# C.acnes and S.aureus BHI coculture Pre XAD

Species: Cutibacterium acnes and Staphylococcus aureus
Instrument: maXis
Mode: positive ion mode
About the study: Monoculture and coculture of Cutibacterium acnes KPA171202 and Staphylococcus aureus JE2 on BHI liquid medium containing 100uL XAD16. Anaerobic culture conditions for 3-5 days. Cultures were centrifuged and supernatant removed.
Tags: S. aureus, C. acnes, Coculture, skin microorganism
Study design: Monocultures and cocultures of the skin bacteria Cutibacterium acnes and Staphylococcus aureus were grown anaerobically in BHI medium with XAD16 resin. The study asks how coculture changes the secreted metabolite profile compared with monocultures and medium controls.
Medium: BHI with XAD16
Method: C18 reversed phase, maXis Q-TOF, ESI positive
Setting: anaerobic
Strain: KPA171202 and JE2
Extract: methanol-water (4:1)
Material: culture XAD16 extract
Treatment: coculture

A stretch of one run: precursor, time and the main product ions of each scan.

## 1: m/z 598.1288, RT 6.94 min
133.086;100,177.112;63,191.128;22,147.100;21,153.102;18,173.099;17,146.093;16,124.081;16,129.091;13,131.089;12,221.138;11,168.108;11,180.104;11,199.091;10

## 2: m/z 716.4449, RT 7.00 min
133.086;100,177.112;93,147.101;39,191.128;30,180.105;24,173.116;23,146.094;23,173.099;23,221.138;23,202.118;23,129.092;19,235.152;19,124.081;18,131.088;18

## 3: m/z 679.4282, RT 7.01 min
133.089;100,177.113;77,230.114;53,191.128;33,131.089;25,147.104;23,146.094;21,235.155;20,129.094;18,153.104;15,221.138;15,109.080;14,173.102;14,102.069;14

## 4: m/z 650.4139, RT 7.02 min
133.086;100,229.159;75,177.115;73,440.261;46,191.129;33,212.104;28,147.103;28,221.141;25,131.090;23,173.114;20,244.135;19,235.157;17,129.089;16,102.069;15

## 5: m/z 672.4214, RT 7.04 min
133.085;100,177.111;60,191.128;27,147.100;23,180.105;20,102.068;17,146.094;17,199.094;16,153.100;15,175.111;15,202.116;13,158.094;13,168.106;13,173.110;12

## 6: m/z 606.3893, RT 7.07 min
133.088;100,177.114;60,191.121;31,147.108;30,173.119;27,175.117;19,187.108;18,197.132;17,235.150;17,124.083;16,129.091;16,131.090;15,221.145;15,131.106;14

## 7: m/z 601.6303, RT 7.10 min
133.086;100,177.112;84,147.102;22,131.092;22,102.069;21,129.090;21,191.129;19,221.139;18,173.107;18,146.093;15,153.100;15,109.075;15,199.095;14,239.149;13

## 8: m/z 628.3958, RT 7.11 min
133.085;100,177.115;51,191.123;19,147.099;14,173.099;14,180.107;12,199.094;11,101.060;11,153.102;11,168.110;10,146.094;10,109.075;10,195.119;9,102.066;8

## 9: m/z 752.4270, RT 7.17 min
133.088;100,177.115;83,231.082;74,474.172;56,201.124;43,244.096;38,129.099;35,229.122;32,200.103;31,191.132;29,315.141;27,147.108;26,457.157;24,587.256;24

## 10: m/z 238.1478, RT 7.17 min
178.124;100,136.114;22,179.129;14,148.078;12,238.149;9,109.063;6,150.127;5,119.086;4,149.080;4,137.119;3,137.100;3

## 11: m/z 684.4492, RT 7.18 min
133.089;100,177.115;62,191.132;31,147.105;30,129.093;22,131.093;18,221.142;17,102.069;16,235.155;14,168.111;12,173.121;12,146.099;11,187.114;11,109.078;10

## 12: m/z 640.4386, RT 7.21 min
133.092;100,360.207;76,177.118;76,191.137;31,263.148;27,147.107;25,129.093;21,173.119;20,131.096;19,361.206;17,103.081;17,180.113;16,138.101;15,131.073;14

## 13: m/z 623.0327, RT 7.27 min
623.028;100,540.006;89,558.015;29,477.988;27,393.968;16,475.995;15,455.985;14,413.975;13,133.086;12,541.005;10,415.973;9,331.951;9,177.112;8,351.959;7

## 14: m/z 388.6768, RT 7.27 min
197.128;100,203.103;90,136.075;76,340.149;18,225.126;16,137.079;13,159.076;12,204.106;11,185.093;10,141.065;7,366.165;6,383.202;6,119.051;5,187.072;5

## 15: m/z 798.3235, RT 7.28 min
798.323;100,459.180;73,460.185;15,133.087;14,574.208;12,711.291;7,177.112;6,372.153;6,441.164;5,528.202;5,362.135;5,780.318;4,461.193;3,712.297;3

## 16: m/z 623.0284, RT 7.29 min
623.028;100,540.003;93,477.986;36,558.012;31,393.970;18,475.992;17,455.983;16,133.084;15,415.970;12,413.975;12,541.008;10,177.112;10,331.953;8,457.981;8

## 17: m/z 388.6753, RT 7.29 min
197.146;100,203.092;84,203.120;79,197.111;68,136.075;51,136.065;49,159.078;30,136.115;24,141.065;20,225.146;19,204.082;15,225.125;15,198.147;14,193.112;14

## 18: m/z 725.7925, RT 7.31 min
133.085;100,177.111;70,191.124;39,147.101;24,131.089;19,173.115;18,202.114;18,129.090;15,235.153;14,134.089;14,199.096;13,209.126;12,146.096;12,479.283;12

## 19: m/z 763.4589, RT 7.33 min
330.147;100,133.087;91,302.152;90,177.112;63,443.231;55,191.127;39,147.103;30,129.100;29,235.152;28,242.148;26,331.151;24,355.233;24,763.454;23,173.115;22

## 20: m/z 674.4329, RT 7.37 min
133.085;100,177.112;89,147.101;41,191.126;36,173.115;20,129.090;19,131.088;17,235.157;17,180.104;14,199.093;14,161.118;13,178.113;13,175.115;13,195.116;12

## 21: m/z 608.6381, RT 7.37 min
133.086;100,177.111;86,147.101;35,191.127;29,131.091;18,235.152;18,129.091;17,213.110;16,173.113;15,173.102;14,199.093;14,581.345;13,205.144;13,221.136;12

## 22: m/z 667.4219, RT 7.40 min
133.090;100,177.115;58,191.128;40,147.106;27,129.094;21,221.139;17,235.150;16,203.107;16,193.109;13,231.137;12,199.096;12,131.089;12,222.140;12,158.094;11

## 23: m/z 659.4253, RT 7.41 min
133.086;100,177.112;48,191.128;37,147.102;24,235.153;18,173.116;15,205.140;13,146.096;11,131.088;11,102.067;10,221.138;9,215.127;9,175.096;9,209.126;9

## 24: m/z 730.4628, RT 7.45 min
133.086;100,177.112;63,191.128;57,147.103;43,173.115;21,235.152;20,217.132;20,229.151;19,129.091;19,178.112;19,193.113;16,213.106;15,143.106;15,173.100;15

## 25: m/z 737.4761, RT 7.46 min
133.085;100,177.111;61,147.102;26,191.128;24,235.153;20,173.116;16,360.187;15,131.089;14,129.088;14,213.108;14,178.109;14,146.092;13,217.131;13,472.239;11

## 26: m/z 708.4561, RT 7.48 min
133.089;100,177.115;60,191.129;36,147.104;31,173.120;15,205.155;14,229.155;13,129.095;13,161.119;13,131.087;12,235.158;12,175.104;12,146.096;11,239.150;11

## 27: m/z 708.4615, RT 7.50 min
133.085;100,177.112;50,147.101;30,129.089;20,191.123;20,205.140;16,235.151;14,103.074;14,173.116;13,195.114;13,178.111;12,249.167;10,161.112;10,131.088;9

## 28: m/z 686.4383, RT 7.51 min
133.085;100,177.112;45,147.101;29,191.131;29,360.196;19,205.145;18,173.113;17,153.102;17,187.117;15,178.114;15,493.309;14,221.141;14,129.089;14,229.158;13

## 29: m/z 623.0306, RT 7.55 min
623.034;100,540.012;92,477.994;31,558.023;30,393.975;21,475.996;20,415.977;14,413.980;14,331.955;12,455.995;11,541.013;11,133.087;7,457.982;7,289.948;7

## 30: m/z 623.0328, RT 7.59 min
540.006;100,623.030;100,477.989;35,558.016;33,393.970;23,475.995;20,455.988;18,415.972;17,413.979;14,331.950;13,541.010;12,457.982;8,351.960;7,289.944;7

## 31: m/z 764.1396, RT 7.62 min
437.195;100,330.147;57,133.087;49,177.110;28,438.194;24,443.241;22,302.157;20,191.125;19,147.100;17,331.145;16,221.138;15,129.097;12,571.302;11,171.097;11

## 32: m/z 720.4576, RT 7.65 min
133.086;100,437.197;87,177.112;79,191.128;40,244.131;32,173.115;25,147.101;24,101.063;24,117.092;24,229.154;23,129.088;21,257.140;20,161.110;18,397.171;18

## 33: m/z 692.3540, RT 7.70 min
579.287;100,579.237;83,580.279;48,133.083;47,580.241;41,382.167;37,177.118;28,495.262;28,432.200;27,177.096;25,432.157;25,495.231;21,432.282;19,580.344;19

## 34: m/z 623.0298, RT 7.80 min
540.004;100,623.029;96,477.989;44,558.014;35,393.968;23,475.991;21,455.986;19,415.971;16,413.976;14,331.951;12,541.008;10,351.958;10,289.941;8,457.980;6

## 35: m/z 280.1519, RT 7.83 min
120.083;100,121.088;19,235.122;15,103.057;12,120.109;10,131.054;5,179.095;5,109.106;5,167.105;5,120.030;4,166.090;4,136.076;4,194.040;4,132.035;4

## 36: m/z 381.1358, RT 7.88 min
381.132;100,145.110;4,130.062;4,120.085;4,291.160;3,175.040;3,180.091;3,183.125;3,144.102;3,213.030;3,181.080;3,324.186;2,213.060;2,133.039;2

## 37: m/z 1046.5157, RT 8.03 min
1046.519;100,245.117;11,183.147;5,220.155;5,530.239;5,1043.569;5,366.136;5,357.156;5,276.954;5,229.159;4,251.175;4,896.768;4,285.089;4,299.262;4

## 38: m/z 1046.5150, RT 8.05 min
1046.514;100,244.131;10,229.156;9,274.094;9,530.249;9,245.126;8,314.182;7,978.465;7,177.026;7,197.044;7,276.160;7,798.380;7,485.166;7,821.672;7

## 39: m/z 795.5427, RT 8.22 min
795.538;100,459.181;71,203.102;32,411.183;28,574.209;19,528.196;14,556.202;13,229.152;12,372.155;10,539.163;10,412.188;9,220.149;9,388.151;9,183.147;8

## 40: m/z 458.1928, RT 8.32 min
229.154;100,202.052;22,170.060;16,154.049;12,230.161;12,231.127;11,229.052;11,99.008;8,149.100;7,213.058;7,223.152;7,228.086;7,259.231;7,398.242;6

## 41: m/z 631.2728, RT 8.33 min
229.097;100,258.110;28,230.102;26,229.156;22,184.078;21,241.081;21,255.151;18,183.089;15,147.075;13,176.127;13,264.180;13,546.348;11,220.155;10,396.253;9

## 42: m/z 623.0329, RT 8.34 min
540.006;100,623.033;95,477.990;41,558.016;31,393.969;21,475.993;20,455.988;19,413.977;17,331.954;15,415.974;14,541.009;11,351.961;9,289.943;7,457.984;7

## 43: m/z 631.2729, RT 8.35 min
229.098;100,184.075;33,258.110;17,176.127;15,241.081;15,230.099;13,220.153;12,283.143;10,231.114;9,264.181;8,227.097;8,177.110;8,308.210;7,257.088;7

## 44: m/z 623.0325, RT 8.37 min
540.004;100,623.029;88,477.989;36,558.015;33,393.969;28,475.991;26,455.985;21,413.975;17,415.974;15,541.007;14,331.953;13,351.959;9,289.945;7,457.986;6

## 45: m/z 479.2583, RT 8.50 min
479.261;100,432.205;13,433.203;10,241.161;8,434.209;7,119.087;7,172.116;7,388.187;6,245.037;6,260.152;6,186.079;6,226.156;6,221.125;5,201.098;5

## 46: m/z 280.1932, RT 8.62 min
224.128;100,280.191;46,195.087;12,225.132;12,150.094;9,152.108;5,251.080;3,182.114;3,194.080;3,178.120;2,165.092;2,219.063;2,147.082;2,164.110;2

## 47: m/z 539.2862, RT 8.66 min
225.110;100,165.090;37,183.103;27,282.281;18,539.281;17,367.133;16,120.081;13,137.098;12,226.108;11,243.122;9,184.103;9,264.195;8,166.090;8,201.110;7

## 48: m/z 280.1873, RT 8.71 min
149.021;100,224.122;98,280.184;68,150.025;13,150.088;11,195.088;11,225.140;8,119.073;7,121.023;6,136.109;6,221.184;5,110.060;5,99.043;5,167.064;5

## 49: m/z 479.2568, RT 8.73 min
263.119;100,310.118;59,141.012;54,432.224;27,385.226;27,123.114;19,311.127;14,434.190;12,265.099;11,264.123;10,387.221;7,386.230;6,363.136;5,433.206;5

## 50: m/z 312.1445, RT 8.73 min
185.067;100,266.124;31,213.062;30,167.055;29,186.072;18,267.123;15,168.060;14,266.079;10,248.110;9,214.068;7,195.048;5,230.138;5,224.119;4,268.196;4

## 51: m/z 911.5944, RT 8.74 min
229.049;100,326.170;96,177.109;79,229.161;75,245.119;60,376.138;59,211.148;56,171.059;53,130.075;51,463.118;51,324.158;49,337.224;49,397.208;47,431.189;47

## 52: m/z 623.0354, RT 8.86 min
539.994;100,477.982;44,540.098;40,539.895;34,558.005;31,393.966;30,475.986;29,455.979;25,413.974;22,478.065;20,415.969;18,331.955;17,125.993;14,351.954;14

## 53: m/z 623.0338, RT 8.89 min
540.005;100,623.034;98,477.992;40,558.018;39,475.994;25,393.969;25,455.987;22,415.971;15,541.010;14,413.977;14,331.953;12,351.963;9,289.943;8,457.981;8

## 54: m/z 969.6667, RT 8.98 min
969.670;100,552.416;4,135.007;4,416.176;4,553.158;4,388.986;4,582.287;3,403.193;3,687.290;3,163.153;3,470.239;3,437.208;3,966.615;3,163.058;3

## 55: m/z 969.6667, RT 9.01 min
408.198;100,245.112;83,244.133;78,453.255;74,283.108;68,204.092;66,172.128;65,586.267;65,226.988;62,203.121;61,967.647;60,468.116;59,195.141;58,409.249;58

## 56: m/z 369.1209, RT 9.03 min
369.124;100,166.079;75,261.068;48,165.070;41,279.077;26,181.099;19,243.062;13,256.130;13,167.087;8,179.085;7,262.074;7,189.034;6,199.107;6,107.051;5

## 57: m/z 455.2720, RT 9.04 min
369.180;100,369.159;96,369.118;84,213.074;82,369.074;52,209.073;51,181.068;51,226.135;47,193.037;47,208.133;40,282.081;40,370.102;39,147.055;38,190.122;38

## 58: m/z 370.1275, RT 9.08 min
166.074;100,261.066;85,165.068;69,370.127;66,279.074;42,181.102;31,243.053;31,262.070;26,256.126;20,167.078;15,199.112;15,153.070;14,196.089;12,107.049;11

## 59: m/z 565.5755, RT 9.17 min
310.325;100,282.285;99,311.318;21,281.299;15,309.348;14,299.317;14,283.294;11,311.346;10,327.312;10,245.128;8,327.354;8,290.129;7,328.369;7,120.088;7

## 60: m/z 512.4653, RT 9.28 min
256.250;100,283.249;97,512.471;43,284.256;28,257.254;24,274.258;11,117.085;8,427.268;8,102.091;8,258.270;7,223.075;7,311.279;6,228.234;6,228.214;6
